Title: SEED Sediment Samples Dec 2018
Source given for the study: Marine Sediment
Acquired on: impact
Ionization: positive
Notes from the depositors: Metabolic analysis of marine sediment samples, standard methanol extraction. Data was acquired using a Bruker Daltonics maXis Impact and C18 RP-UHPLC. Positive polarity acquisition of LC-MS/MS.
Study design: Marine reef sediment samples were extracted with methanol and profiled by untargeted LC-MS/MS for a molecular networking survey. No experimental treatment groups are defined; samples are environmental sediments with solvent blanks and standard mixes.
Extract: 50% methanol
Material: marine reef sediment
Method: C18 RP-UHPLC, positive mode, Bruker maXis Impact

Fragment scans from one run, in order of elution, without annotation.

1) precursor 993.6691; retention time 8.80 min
993.6707 | 100
582.8828 | 3
514.8875 | 3
388.8536 | 2
310.9276 | 2
226.9526 | 8
216.9216 | 2
158.9623 | 6
140.0667 | 4
90.9753 | 2

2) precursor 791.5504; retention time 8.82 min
791.5493 | 100
789.5364 | 22
769.8176 | 1
769.4946 | 1
336.9342 | 1
320.8639 | 1
226.9519 | 2
200.9520 | 2
158.9622 | 2
90.9772 | 1

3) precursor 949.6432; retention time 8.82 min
949.6447 | 100
488.8845 | 1
472.8929 | 1
336.9271 | 2
226.9514 | 6
200.9519 | 4
158.9631 | 2
133.0864 | 1

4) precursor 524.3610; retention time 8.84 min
524.3607 | 100
522.6014 | 1
252.8760 | 1
184.8888 | 1

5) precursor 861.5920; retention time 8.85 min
861.5917 | 100

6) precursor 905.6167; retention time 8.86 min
905.6191 | 100
882.2219 | 4
837.5085 | 4
572.8377 | 4
494.8199 | 4
430.9166 | 10
394.8832 | 5
362.9291 | 10
226.9521 | 32
216.9207 | 5
200.9497 | 4

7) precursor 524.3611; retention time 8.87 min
524.3609 | 100
522.5993 | 1
184.8887 | 1

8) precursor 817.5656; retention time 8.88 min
817.5656 | 100
793.8258 | 1
226.9500 | 1
216.9225 | 1
200.9533 | 1
158.9629 | 1

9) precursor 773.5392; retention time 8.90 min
773.5389 | 100
754.8038 | 1
749.4633 | 1
378.9105 | 1
362.9298 | 1
330.2465 | 1
329.2421 | 1
226.9507 | 2
200.9519 | 1

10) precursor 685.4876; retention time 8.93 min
685.4868 | 100
226.9504 | 1
218.9194 | 1
216.9217 | 1
200.9499 | 1
158.9666 | 1

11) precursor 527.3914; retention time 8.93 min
527.3918 | 100
525.8663 | 5
525.3660 | 24
525.2852 | 9
524.8625 | 47
524.3593 | 65
252.8727 | 4
200.9503 | 7
184.8876 | 5
158.9661 | 5
90.9772 | 4

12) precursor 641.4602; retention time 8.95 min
641.4592 | 100
639.4075 | 1
311.2935 | 3
283.2668 | 3
226.9553 | 1
200.9537 | 3
